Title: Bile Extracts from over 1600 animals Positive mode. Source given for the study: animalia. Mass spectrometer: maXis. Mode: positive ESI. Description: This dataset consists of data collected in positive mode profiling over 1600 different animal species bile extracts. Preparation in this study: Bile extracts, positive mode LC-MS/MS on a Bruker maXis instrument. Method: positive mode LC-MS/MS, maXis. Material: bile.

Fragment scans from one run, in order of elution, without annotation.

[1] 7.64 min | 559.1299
<184.072, 1>
<223.061, 1>
<224.064, 1>
<225.040, 1>
<226.044, 1>
<227.032, 2>
<285.016, 1>
<299.051, 1>
<300.061, 1>
<301.055, 1>
<305.019, 1>
<306.028, 1>
<355.063, 1>
<356.068, 1>
<357.064, 1>
<358.072, 1>
<504.339, 1>
<542.423, 1>
<557.362, 1>
<559.130, 100>

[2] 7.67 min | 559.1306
<137.048, 1>
<165.089, 1>
<167.049, 1>
<184.071, 2>
<225.060, 1>
<226.045, 2>
<227.043, 1>
<235.119, 1>
<245.151, 1>
<268.992, 1>
<287.006, 1>
<299.059, 1>
<301.061, 1>
<305.019, 1>
<358.069, 1>
<359.247, 1>
<378.281, 1>
<378.797, 1>
<542.414, 1>
<543.438, 1>
<557.495, 1>
<559.131, 100>

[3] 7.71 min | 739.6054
<146.982, 6>
<184.074, 71>
<185.081, 5>
<381.296, 100>
<382.300, 23>
<383.305, 3>
<534.514, 1>
<535.447, 2>
<556.507, 13>
<557.335, 2>
<557.421, 19>
<557.492, 2>
<558.372, 3>
<558.414, 5>
<558.513, 1>
<559.433, 1>
<680.417, 1>
<680.504, 8>
<681.396, 10>
<681.513, 6>
<682.423, 2>
<682.516, 1>

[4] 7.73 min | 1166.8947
<146.983, 7>
<184.074, 23>
<274.093, 5>
<292.104, 5>
<518.461, 3>
<518.491, 5>
<536.506, 10>
<603.540, 2>
<625.508, 11>
<626.520, 6>
<698.547, 3>
<723.500, 3>
<749.511, 20>
<750.517, 12>
<751.505, 3>
<760.583, 7>
<761.581, 3>
<782.569, 10>
<783.581, 7>
<808.584, 100>
<809.584, 49>
<810.593, 10>

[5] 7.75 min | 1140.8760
<146.982, 11>
<164.995, 1>
<184.076, 9>
<577.518, 2>
<578.519, 1>
<599.504, 11>
<600.503, 5>
<721.498, 1>
<723.494, 25>
<724.500, 11>
<725.491, 2>
<739.572, 2>
<780.549, 4>
<781.545, 1>
<782.332, 1>
<782.374, 2>
<782.566, 100>
<783.569, 46>
<784.565, 10>
<785.582, 2>
<786.580, 1>
<808.591, 2>

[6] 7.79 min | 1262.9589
<146.984, 9>
<184.076, 15>
<599.494, 7>
<600.478, 3>
<723.370, 3>
<723.490, 12>
<724.444, 3>
<724.495, 6>
<749.473, 2>
<750.512, 4>
<760.598, 3>
<780.562, 6>
<781.562, 3>
<782.415, 7>
<782.569, 100>
<783.365, 2>
<783.470, 5>
<783.573, 46>
<784.582, 15>
<786.605, 5>
<808.581, 15>
<809.585, 8>

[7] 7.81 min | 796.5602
<146.953, 1>
<146.984, 9>
<184.074, 100>
<185.077, 5>
<577.509, 2>
<599.495, 6>
<603.537, 2>
<625.518, 5>
<626.526, 3>
<723.488, 5>
<724.499, 3>
<749.510, 7>
<750.519, 2>
<751.462, 2>
<780.552, 7>
<781.542, 2>
<782.567, 13>
<783.568, 6>
<784.589, 2>
<786.583, 4>
<787.582, 2>
<794.521, 3>

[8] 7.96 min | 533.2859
<131.089, 6>
<145.064, 3>
<145.104, 3>
<149.033, 3>
<159.080, 11>
<171.013, 2>
<171.074, 2>
<177.091, 5>
<184.075, 10>
<189.019, 4>
<197.134, 2>
<215.143, 7>
<216.135, 4>
<233.129, 3>
<245.075, 18>
<246.087, 3>
<289.216, 2>
<329.200, 5>
<477.218, 7>
<480.388, 4>
<531.273, 4>
<533.286, 100>

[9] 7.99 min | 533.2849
<131.082, 3>
<143.091, 1>
<145.067, 2>
<148.004, 2>
<159.080, 2>
<160.120, 1>
<173.090, 1>
<177.092, 7>
<184.054, 1>
<184.076, 3>
<215.148, 3>
<233.163, 2>
<245.032, 2>
<245.079, 16>
<250.186, 2>
<298.989, 1>
<329.217, 4>
<477.217, 5>
<480.384, 2>
<489.288, 2>
<531.271, 2>
<533.286, 100>

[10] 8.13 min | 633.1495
<184.077, 1>
<199.023, 1>
<223.061, 1>
<224.059, 1>
<225.055, 1>
<264.267, 1>
<285.007, 1>
<286.012, 1>
<300.062, 1>
<301.057, 1>
<355.071, 1>
<356.074, 1>
<357.078, 1>
<361.004, 1>
<362.024, 1>
<431.089, 1>
<633.148, 100>

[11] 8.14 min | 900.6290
<146.986, 13>
<152.078, 4>
<184.073, 81>
<185.083, 7>
<597.487, 18>
<598.474, 5>
<600.510, 4>
<641.439, 4>
<717.357, 6>
<717.565, 100>
<718.569, 46>
<719.505, 7>
<719.562, 14>
<808.504, 4>
<808.558, 4>
<841.444, 16>
<841.552, 89>
<842.397, 4>
<842.558, 32>
<843.567, 17>
<898.552, 5>
<900.629, 61>

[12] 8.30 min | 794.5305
<146.984, 13>
<184.075, 100>
<185.079, 5>
<599.505, 3>
<611.461, 7>
<612.467, 3>
<617.454, 5>
<625.521, 3>
<723.501, 5>
<724.499, 2>
<735.459, 17>
<736.462, 6>
<737.462, 3>
<741.442, 4>
<749.509, 6>
<778.549, 2>
<780.558, 2>
<782.566, 11>
<783.575, 7>
<786.597, 4>
<792.568, 5>
<794.535, 13>

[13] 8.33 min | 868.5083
<146.982, 68>
<184.074, 100>
<206.055, 7>
<297.089, 9>
<595.439, 8>
<595.481, 9>
<617.337, 7>
<617.453, 59>
<618.397, 9>
<618.450, 17>
<625.519, 8>
<683.529, 10>
<741.442, 56>
<742.458, 18>
<749.521, 13>
<782.564, 8>
<800.398, 9>
<800.520, 66>
<801.454, 8>
<801.533, 24>
<802.486, 14>
<808.592, 15>

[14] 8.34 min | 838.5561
<125.003, 2>
<146.984, 18>
<184.075, 100>
<185.080, 5>
<495.218, 2>
<569.283, 3>
<599.500, 2>
<617.461, 2>
<628.348, 3>
<653.402, 2>
<655.318, 2>
<655.489, 81>
<656.490, 30>
<657.497, 15>
<658.500, 4>
<659.495, 2>
<779.483, 48>
<780.485, 20>
<781.490, 12>
<782.500, 4>
<808.571, 3>
<838.555, 27>

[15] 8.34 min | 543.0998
<135.025, 2>
<184.076, 2>
<200.950, 2>
<207.072, 2>
<256.256, 6>
<283.258, 2>
<284.291, 2>
<286.298, 2>
<301.061, 2>
<311.288, 3>
<312.294, 2>
<485.274, 2>
<540.379, 3>
<540.548, 2>
<543.100, 100>

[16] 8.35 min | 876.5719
<146.984, 28>
<164.991, 3>
<184.073, 100>
<185.079, 9>
<465.238, 3>
<573.487, 6>
<603.480, 3>
<603.531, 9>
<604.537, 3>
<625.509, 16>
<626.519, 9>
<691.437, 3>
<691.467, 5>
<693.483, 3>
<749.507, 22>
<750.505, 9>
<751.518, 4>
<808.436, 4>
<808.581, 35>
<809.586, 16>
<810.583, 7>
<816.482, 3>

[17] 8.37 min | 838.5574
<146.984, 18>
<184.074, 100>
<185.080, 6>
<495.207, 2>
<569.279, 5>
<617.475, 2>
<628.361, 2>
<635.474, 2>
<653.479, 2>
<655.491, 73>
<656.492, 29>
<657.503, 14>
<658.502, 3>
<779.484, 38>
<780.372, 2>
<780.495, 21>
<781.498, 11>
<782.487, 2>
<782.573, 2>
<800.509, 2>
<808.576, 3>
<838.559, 26>

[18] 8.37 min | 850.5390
<146.983, 83>
<184.074, 100>
<185.081, 5>
<577.521, 12>
<599.496, 14>
<600.501, 5>
<645.479, 14>
<646.496, 6>
<663.502, 6>
<667.286, 5>
<667.470, 92>
<668.473, 43>
<669.472, 9>
<723.499, 20>
<724.491, 6>
<782.566, 37>
<783.567, 20>
<784.574, 7>
<791.462, 31>
<792.463, 15>
<808.585, 5>
<850.540, 31>

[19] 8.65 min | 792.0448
<146.983, 6>
<184.074, 100>
<185.078, 9>
<186.079, 3>
<198.091, 1>
<597.489, 2>
<598.487, 1>
<599.494, 1>
<619.466, 8>
<620.472, 4>
<723.495, 1>
<743.460, 10>
<744.466, 3>
<745.465, 1>
<776.525, 2>
<780.551, 14>
<781.556, 8>
<782.563, 4>
<783.558, 1>
<786.593, 1>
<788.606, 3>

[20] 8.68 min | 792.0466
<125.003, 1>
<146.983, 7>
<184.074, 100>
<185.078, 9>
<186.079, 2>
<198.089, 1>
<597.488, 2>
<619.466, 8>
<620.462, 3>
<621.470, 1>
<725.549, 1>
<743.462, 9>
<744.467, 4>
<745.473, 1>
<776.519, 2>
<780.551, 11>
<781.559, 6>
<782.561, 4>
<783.563, 1>
<788.607, 2>
<789.609, 1>

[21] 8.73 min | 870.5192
<146.983, 73>
<164.992, 11>
<184.074, 40>
<185.076, 4>
<465.230, 4>
<502.321, 3>
<597.488, 21>
<598.488, 6>
<619.386, 11>
<619.467, 68>
<620.466, 29>
<621.484, 7>
<743.309, 3>
<743.458, 54>
<744.468, 18>
<745.402, 3>
<745.453, 7>
<802.527, 100>
<803.537, 46>
<804.542, 14>
<805.544, 4>
<811.486, 4>

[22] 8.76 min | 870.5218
<146.983, 78>
<184.075, 34>
<185.085, 3>
<263.221, 3>
<465.239, 5>
<597.482, 15>
<598.469, 5>
<598.503, 6>
<619.465, 87>
<620.469, 33>
<621.461, 6>
<687.482, 3>
<743.459, 62>
<744.467, 37>
<745.432, 4>
<802.338, 7>
<802.536, 100>
<803.383, 3>
<803.533, 42>
<804.493, 5>
<804.549, 12>
<805.534, 4>

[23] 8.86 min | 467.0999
<142.121, 6>
<165.051, 5>
<465.240, 7>
<467.100, 100>

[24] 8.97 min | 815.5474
<146.984, 11>
<184.075, 100>
<185.079, 4>
<619.473, 8>
<620.467, 2>
<631.469, 10>
<632.434, 3>
<632.478, 4>
<645.482, 14>
<646.481, 5>
<743.460, 7>
<744.466, 3>
<755.470, 11>
<756.469, 5>
<769.476, 12>
<770.484, 6>
<802.540, 14>
<803.537, 8>
<804.546, 3>
<806.574, 12>
<807.577, 6>
<815.540, 9>

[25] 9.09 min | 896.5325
<146.980, 48>
<147.974, 5>
<164.996, 5>
<184.073, 12>
<203.185, 5>
<326.063, 6>
<337.272, 11>
<623.491, 15>
<624.501, 7>
<645.329, 5>
<645.412, 18>
<645.483, 70>
<646.477, 38>
<647.480, 10>
<769.475, 64>
<770.478, 24>
<771.476, 9>
<828.423, 7>
<828.553, 100>
<829.484, 8>
<829.553, 57>
<830.565, 8>

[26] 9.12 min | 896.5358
<146.984, 56>
<184.077, 14>
<326.058, 7>
<337.265, 7>
<489.238, 11>
<623.473, 9>
<623.511, 16>
<624.499, 6>
<645.482, 100>
<646.482, 52>
<647.486, 16>
<769.360, 6>
<769.472, 76>
<770.382, 7>
<770.486, 32>
<771.457, 11>
<771.488, 11>
<828.447, 16>
<828.544, 98>
<829.441, 7>
<829.550, 49>
<830.566, 27>

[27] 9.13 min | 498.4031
<159.119, 1>
<175.114, 1>
<176.082, 3>
<188.115, 3>
<189.086, 2>
<189.117, 1>
<190.091, 5>
<191.105, 31>
<192.061, 1>
<192.109, 8>
<202.119, 1>
<204.112, 2>
<205.115, 2>
<219.102, 2>
<220.112, 3>
<442.403, 2>
<470.300, 2>
<470.410, 28>
<471.324, 1>
<471.415, 12>
<472.423, 2>
<498.402, 100>

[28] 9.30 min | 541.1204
<526.426, 1>
<541.120, 100>

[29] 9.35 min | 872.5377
<146.984, 55>
<164.984, 5>
<164.999, 5>
<184.076, 14>
<465.220, 5>
<599.489, 16>
<619.464, 12>
<620.465, 9>
<621.484, 74>
<622.484, 27>
<623.484, 6>
<743.451, 10>
<744.464, 5>
<745.472, 42>
<746.398, 5>
<746.476, 24>
<747.483, 8>
<802.535, 14>
<803.534, 11>
<804.549, 100>
<805.552, 48>
<806.564, 11>

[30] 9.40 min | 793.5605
<146.985, 16>
<184.075, 100>
<185.077, 6>
<595.470, 3>
<607.472, 3>
<608.469, 2>
<619.471, 2>
<621.486, 8>
<622.498, 3>
<623.504, 3>
<719.467, 3>
<731.459, 3>
<732.464, 2>
<745.475, 8>
<746.475, 3>
<778.537, 5>
<779.545, 4>
<780.521, 2>
<782.567, 7>
<783.577, 4>
<790.532, 5>
<791.531, 4>

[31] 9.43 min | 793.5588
<146.983, 11>
<184.074, 100>
<185.076, 6>
<595.471, 3>
<607.471, 4>
<608.467, 2>
<619.467, 2>
<621.423, 2>
<621.486, 7>
<622.489, 3>
<623.497, 2>
<719.461, 3>
<731.461, 3>
<745.485, 7>
<746.486, 4>
<778.526, 7>
<779.537, 4>
<780.539, 2>
<782.565, 11>
<783.568, 5>
<790.539, 7>
<791.527, 4>

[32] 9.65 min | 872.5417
<146.984, 91>
<164.991, 5>
<184.073, 11>
<263.243, 4>
<465.234, 5>
<599.508, 19>
<600.510, 6>
<603.539, 4>
<619.452, 6>
<620.446, 4>
<621.485, 70>
<622.489, 26>
<623.492, 8>
<744.461, 6>
<745.475, 48>
<746.484, 25>
<747.406, 4>
<747.477, 10>
<802.557, 5>
<804.554, 100>
<805.552, 48>
<806.546, 18>

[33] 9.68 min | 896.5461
<146.984, 42>
<147.187, 6>
<184.071, 27>
<298.158, 13>
<623.427, 6>
<623.505, 12>
<624.494, 6>
<645.489, 81>
<646.370, 7>
<646.470, 24>
<646.497, 27>
<647.480, 12>
<652.523, 12>
<745.481, 6>
<769.476, 64>
<770.484, 33>
<771.486, 10>
<828.555, 100>
<829.482, 9>
<829.557, 43>
<830.454, 6>
<830.565, 10>

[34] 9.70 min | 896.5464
<95.093, 9>
<145.100, 9>
<146.984, 46>
<184.070, 15>
<298.160, 7>
<623.482, 11>
<645.367, 10>
<645.487, 59>
<646.497, 50>
<647.487, 8>
<651.539, 24>
<652.506, 9>
<652.541, 8>
<653.543, 10>
<769.346, 8>
<769.474, 39>
<770.497, 26>
<771.450, 7>
<828.442, 8>
<828.551, 100>
<829.557, 42>
<830.573, 16>

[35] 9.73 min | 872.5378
<146.983, 98>
<164.994, 8>
<184.071, 20>
<465.242, 10>
<466.234, 7>
<599.499, 24>
<600.494, 11>
<619.465, 6>
<621.487, 88>
<622.486, 21>
<743.469, 8>
<745.362, 7>
<745.409, 9>
<745.476, 63>
<746.384, 6>
<746.482, 26>
<747.489, 10>
<802.552, 6>
<804.381, 7>
<804.555, 100>
<805.557, 47>
<806.555, 18>

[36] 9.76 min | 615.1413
<167.055, 3>
<168.057, 1>
<239.093, 4>
<240.093, 3>
<241.094, 2>
<285.012, 3>
<286.014, 2>
<287.006, 1>
<299.059, 3>
<300.056, 2>
<301.066, 4>
<302.051, 1>
<346.970, 2>
<355.069, 3>
<356.034, 1>
<356.067, 2>
<357.070, 4>
<358.064, 2>
<359.069, 1>
<420.991, 1>
<421.999, 2>
<615.141, 100>

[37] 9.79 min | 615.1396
<167.030, 4>
<167.059, 7>
<169.049, 5>
<239.079, 5>
<240.091, 4>
<241.094, 2>
<284.981, 2>
<286.004, 3>
<287.000, 3>
<299.063, 6>
<300.065, 4>
<301.073, 3>
<302.061, 4>
<303.014, 4>
<355.054, 4>
<356.065, 6>
<357.065, 10>
<358.051, 3>
<373.080, 3>
<418.991, 3>
<420.998, 5>
<615.140, 100>

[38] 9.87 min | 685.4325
<615.445, 3>
<615.502, 4>
<685.431, 100>

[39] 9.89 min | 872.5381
<146.986, 73>
<164.994, 5>
<184.076, 10>
<465.242, 5>
<466.241, 4>
<599.493, 17>
<600.512, 8>
<619.367, 4>
<621.485, 57>
<622.403, 5>
<622.489, 29>
<623.496, 7>
<745.479, 57>
<746.381, 4>
<746.474, 26>
<747.480, 5>
<804.426, 8>
<804.556, 100>
<805.339, 4>
<805.479, 16>
<805.559, 57>
<806.563, 19>

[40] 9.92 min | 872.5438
<146.984, 60>
<164.987, 5>
<184.074, 9>
<188.010, 5>
<599.507, 17>
<600.507, 11>
<619.474, 5>
<621.484, 56>
<622.428, 6>
<622.492, 27>
<623.490, 8>
<745.356, 6>
<745.481, 55>
<746.413, 12>
<746.487, 29>
<747.489, 10>
<804.556, 100>
<805.552, 41>
<806.438, 5>
<806.505, 6>
<806.564, 19>
<807.570, 4>

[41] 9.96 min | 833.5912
<125.002, 1>
<146.984, 24>
<147.987, 2>
<148.987, 2>
<184.074, 100>
<185.076, 6>
<186.080, 2>
<624.500, 4>
<625.508, 4>
<626.476, 1>
<645.493, 5>
<646.487, 33>
<647.491, 19>
<648.491, 6>
<769.478, 2>
<770.476, 15>
<771.486, 10>
<772.488, 3>
<829.551, 13>
<830.554, 7>
<831.573, 3>
<833.590, 2>

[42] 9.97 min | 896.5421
<95.090, 4>
<146.939, 4>
<146.984, 31>
<176.997, 4>
<184.046, 3>
<184.074, 10>
<264.066, 5>
<623.454, 4>
<623.511, 11>
<624.487, 6>
<645.487, 70>
<646.411, 6>
<646.484, 23>
<647.493, 6>
<769.484, 61>
<770.477, 37>
<771.473, 11>
<828.339, 4>
<828.389, 4>
<828.553, 100>
<829.559, 42>
<830.576, 9>

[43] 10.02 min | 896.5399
<146.983, 53>
<184.070, 5>
<264.060, 10>
<298.151, 6>
<441.240, 6>
<623.507, 16>
<624.501, 5>
<645.327, 6>
<645.481, 100>
<646.367, 6>
<646.498, 36>
<647.498, 20>
<653.550, 5>
<769.473, 76>
<770.394, 6>
<770.480, 32>
<771.505, 8>
<828.338, 5>
<828.395, 7>
<828.553, 98>
<829.557, 38>
<830.567, 11>

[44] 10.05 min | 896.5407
<146.983, 67>
<184.072, 12>
<264.065, 4>
<298.157, 5>
<513.238, 6>
<572.294, 4>
<623.516, 14>
<624.506, 11>
<645.377, 11>
<645.482, 90>
<646.353, 6>
<646.394, 6>
<646.489, 41>
<647.431, 5>
<647.497, 6>
<653.547, 6>
<769.480, 61>
<770.483, 39>
<771.484, 12>
<828.549, 100>
<829.555, 34>
<830.553, 16>

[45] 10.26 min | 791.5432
<146.984, 9>
<184.074, 100>
<185.078, 5>
<186.083, 1>
<198.091, 2>
<587.505, 2>
<595.453, 2>
<609.486, 4>
<610.481, 2>
<621.483, 5>
<622.489, 4>
<719.463, 3>
<733.480, 6>
<734.484, 2>
<745.480, 6>
<746.488, 3>
<778.533, 5>
<779.477, 2>
<779.531, 3>
<782.571, 8>
<783.569, 4>
<788.525, 1>

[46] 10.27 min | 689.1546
<167.064, 2>
<168.061, 3>
<184.073, 4>
<225.047, 2>
<226.053, 3>
<227.044, 3>
<239.097, 4>
<240.093, 2>
<241.090, 4>
<287.003, 3>
<299.061, 3>
<300.066, 3>
<356.062, 2>
<357.062, 2>
<359.020, 2>
<360.025, 3>
<361.021, 4>
<362.024, 3>
<429.090, 3>
<431.078, 2>
<432.081, 3>
<689.155, 100>

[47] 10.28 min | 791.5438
<146.984, 14>
<184.074, 100>
<185.078, 7>
<595.473, 2>
<599.502, 2>
<609.492, 7>
<610.468, 2>
<610.500, 2>
<621.487, 8>
<622.485, 3>
<719.464, 5>
<720.459, 1>
<733.482, 4>
<734.478, 4>
<735.478, 2>
<745.477, 8>
<746.482, 5>
<778.535, 7>
<779.525, 3>
<782.565, 11>
<783.575, 3>
<784.581, 2>

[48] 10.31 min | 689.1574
<167.055, 8>
<170.060, 3>
<184.074, 11>
<225.040, 6>
<227.042, 2>
<239.096, 13>
<241.100, 3>
<284.997, 3>
<285.013, 3>
<299.063, 5>
<301.054, 2>
<301.078, 3>
<305.014, 3>
<344.025, 4>
<355.059, 4>
<357.065, 4>
<359.022, 5>
<360.026, 4>
<361.023, 10>
<420.985, 5>
<431.082, 5>
<689.154, 100>

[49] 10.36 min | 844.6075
<109.105, 8>
<144.103, 31>
<146.982, 16>
<184.074, 14>
<263.240, 11>
<267.254, 7>
<573.471, 5>
<573.492, 6>
<595.452, 12>
<596.441, 4>
<596.482, 5>
<603.535, 100>
<604.543, 40>
<605.526, 6>
<659.510, 7>
<662.526, 5>
<665.504, 5>
<719.461, 16>
<778.533, 20>
<779.519, 4>
<779.564, 7>
<785.510, 5>

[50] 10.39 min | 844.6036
<123.119, 8>
<144.104, 18>
<146.984, 30>
<184.073, 22>
<263.239, 8>
<267.267, 10>
<573.492, 8>
<595.462, 19>
<596.478, 7>
<603.433, 13>
<603.534, 100>
<604.463, 9>
<604.533, 41>
<605.547, 9>
<662.509, 7>
<665.508, 9>
<719.460, 8>
<778.536, 30>
<779.539, 7>
<783.499, 7>
<785.500, 6>
<844.597, 10>

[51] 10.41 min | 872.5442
<146.984, 56>
<164.996, 4>
<184.074, 6>
<203.176, 4>
<313.271, 6>
<489.238, 5>
<599.508, 22>
<600.513, 10>
<621.487, 81>
<622.396, 6>
<622.495, 38>
<623.448, 6>
<623.502, 11>
<745.482, 75>
<746.369, 4>
<746.487, 33>
<747.478, 7>
<804.397, 7>
<804.551, 100>
<805.562, 61>
<806.496, 6>
<806.563, 22>

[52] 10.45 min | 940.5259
<146.983, 57>
<165.005, 7>
<184.080, 17>
<326.066, 6>
<489.236, 6>
<599.487, 13>
<599.517, 17>
<600.506, 7>
<621.473, 67>
<622.477, 19>
<623.509, 6>
<744.463, 6>
<745.357, 9>
<745.485, 61>
<746.493, 14>
<747.491, 8>
<804.420, 10>
<804.551, 100>
<805.437, 8>
<805.567, 59>
<806.430, 6>
<806.565, 21>

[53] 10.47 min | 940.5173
<146.952, 4>
<146.983, 32>
<169.090, 4>
<184.071, 8>
<290.031, 4>
<313.268, 5>
<599.487, 9>
<600.501, 9>
<621.292, 4>
<621.371, 5>
<621.484, 57>
<622.411, 4>
<622.481, 17>
<745.468, 28>
<745.497, 33>
<746.487, 22>
<804.408, 9>
<804.545, 100>
<805.403, 5>
<805.546, 39>
<806.547, 9>

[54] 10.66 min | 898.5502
<146.982, 100>
<184.073, 16>
<298.166, 19>
<625.509, 10>
<645.426, 15>
<645.482, 50>
<646.481, 21>
<647.420, 8>
<647.499, 62>
<648.512, 23>
<769.365, 16>
<769.488, 31>
<770.485, 28>
<771.382, 11>
<771.492, 50>
<772.502, 33>
<828.494, 21>
<828.550, 43>
<829.542, 33>
<830.560, 83>
<831.559, 41>
<832.556, 12>

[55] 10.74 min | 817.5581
<146.984, 37>
<184.074, 100>
<185.072, 6>
<621.484, 31>
<622.475, 13>
<645.488, 12>
<646.496, 7>
<647.424, 7>
<647.494, 18>
<648.502, 8>
<745.481, 37>
<746.479, 16>
<747.495, 6>
<757.487, 7>
<769.484, 15>
<770.465, 7>
<771.493, 14>
<772.491, 6>
<804.544, 61>
<805.562, 34>
<806.557, 12>
<817.552, 12>

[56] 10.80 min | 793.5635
<146.983, 17>
<184.019, 3>
<184.075, 100>
<185.079, 7>
<587.501, 3>
<599.505, 3>
<609.489, 9>
<610.487, 3>
<621.411, 2>
<621.487, 11>
<622.494, 5>
<733.483, 11>
<734.486, 4>
<745.482, 10>
<746.488, 5>
<778.539, 3>
<779.532, 2>
<782.572, 14>
<783.513, 2>
<783.571, 8>
<784.582, 2>
<793.562, 11>

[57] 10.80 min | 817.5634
<146.984, 47>
<184.075, 100>
<621.486, 31>
<622.483, 23>
<623.493, 8>
<633.489, 11>
<645.489, 20>
<647.501, 20>
<648.518, 9>
<745.390, 9>
<745.481, 43>
<746.400, 9>
<746.487, 30>
<769.488, 18>
<770.476, 13>
<771.499, 37>
<772.501, 14>
<804.553, 79>
<805.560, 47>
<806.559, 19>
<808.584, 10>
<817.575, 13>

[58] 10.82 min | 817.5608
<146.985, 47>
<184.075, 100>
<599.495, 7>
<621.487, 57>
<622.479, 13>
<633.484, 7>
<645.486, 14>
<647.502, 35>
<648.512, 12>
<745.476, 37>
<746.478, 23>
<747.484, 9>
<769.485, 20>
<770.441, 7>
<770.494, 9>
<771.491, 27>
<772.495, 23>
<804.552, 82>
<805.555, 41>
<806.570, 17>
<808.585, 7>
<817.555, 13>

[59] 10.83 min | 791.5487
<146.983, 13>
<164.006, 1>
<184.075, 100>
<185.073, 6>
<186.081, 1>
<587.499, 2>
<588.505, 2>
<599.511, 2>
<609.390, 2>
<609.485, 7>
<610.491, 4>
<621.486, 11>
<622.486, 4>
<733.483, 7>
<734.481, 4>
<745.478, 13>
<746.476, 3>
<778.543, 4>
<779.540, 2>
<782.572, 14>
<783.568, 6>
<784.576, 1>

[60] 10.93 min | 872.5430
<146.983, 50>
<147.986, 2>
<164.994, 3>
<184.072, 3>
<239.241, 2>
<313.266, 4>
<441.245, 3>
<489.252, 3>
<599.503, 17>
<600.513, 6>
<621.377, 8>
<621.484, 81>
<622.488, 39>
<623.494, 7>
<745.379, 8>
<745.482, 67>
<746.486, 25>
<747.482, 7>
<804.380, 5>
<804.552, 100>
<805.560, 48>
<806.558, 16>

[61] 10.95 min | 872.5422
<146.984, 52>
<147.985, 2>
<164.993, 3>
<313.269, 5>
<489.238, 2>
<599.419, 2>
<599.502, 16>
<600.510, 6>
<621.330, 3>
<621.488, 79>
<622.488, 39>
<623.492, 7>
<624.493, 2>
<745.478, 71>
<746.487, 24>
<747.487, 8>
<802.553, 3>
<804.551, 100>
<805.385, 3>
<805.560, 50>
<806.566, 11>
<807.556, 3>

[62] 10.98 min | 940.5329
<146.986, 52>
<164.995, 9>
<184.079, 7>
<313.273, 5>
<599.508, 19>
<621.336, 5>
<621.481, 62>
<622.399, 4>
<622.491, 25>
<623.484, 5>
<745.339, 7>
<745.481, 79>
<746.399, 6>
<746.481, 21>
<747.510, 5>
<804.318, 5>
<804.439, 15>
<804.554, 100>
<805.562, 46>
<806.491, 7>
<806.564, 12>
<807.537, 6>

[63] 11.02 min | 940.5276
<146.985, 43>
<313.266, 7>
<314.257, 4>
<489.245, 7>
<599.500, 7>
<600.443, 5>
<600.507, 6>
<601.517, 5>
<621.355, 5>
<621.485, 61>
<622.487, 20>
<623.465, 4>
<745.480, 58>
<746.377, 8>
<746.485, 24>
<804.344, 7>
<804.413, 5>
<804.554, 100>
<805.402, 7>
<805.445, 7>
<805.561, 52>
<806.569, 18>
